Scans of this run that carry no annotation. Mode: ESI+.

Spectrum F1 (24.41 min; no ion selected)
[468.5000,90] [576.2000,89] [612.0000,89] [622.3000,89] [648.0000,90]
[672.0000,100] [765.9000,89] [801.8000,89] [812.0000,89] [858.1000,89]

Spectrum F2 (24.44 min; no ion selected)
[469.5000,63] [577.2000,64] [648.9000,63] [720.8000,64] [766.8000,64]
[802.7000,63] [861.4000,68] [864.2000,63] [925.8000,63] [937.0000,100]

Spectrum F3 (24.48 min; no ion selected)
[463.1000,100] [485.1000,73] [629.6000,57] [639.7000,57] [711.5000,57]
[793.5000,58] [819.1000,57] [829.4000,57] [865.3000,58] [901.1000,58]

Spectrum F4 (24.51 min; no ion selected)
[451.1000,81] [512.7000,81] [522.8000,81] [558.7000,81] [594.5000,80]
[656.2000,80] [702.2000,80] [705.9000,100] [809.9000,81] [871.5000,81]

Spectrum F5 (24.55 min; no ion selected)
[462.3000,100] [498.2000,100] [605.8000,100] [641.8000,100] [677.6000,100]
[764.9000,99] [810.9000,100] [882.7000,99] [908.4000,99] [918.6000,100]

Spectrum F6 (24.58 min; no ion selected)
[489.1000,99] [525.0000,100] [606.8000,99] [694.1000,99] [704.3000,100]
[740.2000,99] [776.1000,99] [847.9000,99] [883.8000,100] [919.7000,99]

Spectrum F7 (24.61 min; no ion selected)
[454.1000,79] [505.4000,79] [571.8000,100] [577.2000,80] [587.4000,80]
[695.0000,80] [730.9000,80] [802.7000,80] [838.7000,80] [874.5000,80]

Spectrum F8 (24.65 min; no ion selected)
[480.7000,100] [526.7000,100] [552.5000,100] [588.4000,100] [634.4000,100]
[660.1000,100] [696.1000,100] [778.0000,100] [849.8000,100] [911.4000,100]

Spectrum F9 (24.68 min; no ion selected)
[517.5000,57] [527.7000,57] [589.3000,57] [615.0000,57] [661.0000,57]
[732.8000,57] [758.5000,57] [768.7000,58] [788.4000,100] [866.2000,57]

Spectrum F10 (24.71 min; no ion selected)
[485.7000,100] [498.1000,93] [508.3000,93] [662.0000,93] [698.0000,94]
[769.8000,94] [841.5000,93] [867.2000,93] [877.3000,93] [903.1000,94]

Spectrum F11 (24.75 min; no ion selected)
[504.9000,100] [545.2000,59] [555.3000,59] [562.2000,80] [616.9000,59]
[766.0000,59] [770.6000,59] [796.3000,59] [842.4000,59] [868.1000,59]

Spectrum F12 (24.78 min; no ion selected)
[471.2000,68] [517.4000,100] [582.0000,64] [645.3000,79] [689.7000,64]
[725.6000,64] [735.7000,64] [843.4000,64] [879.3000,64] [915.2000,64]

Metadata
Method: P264 scan
Run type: blank
Title: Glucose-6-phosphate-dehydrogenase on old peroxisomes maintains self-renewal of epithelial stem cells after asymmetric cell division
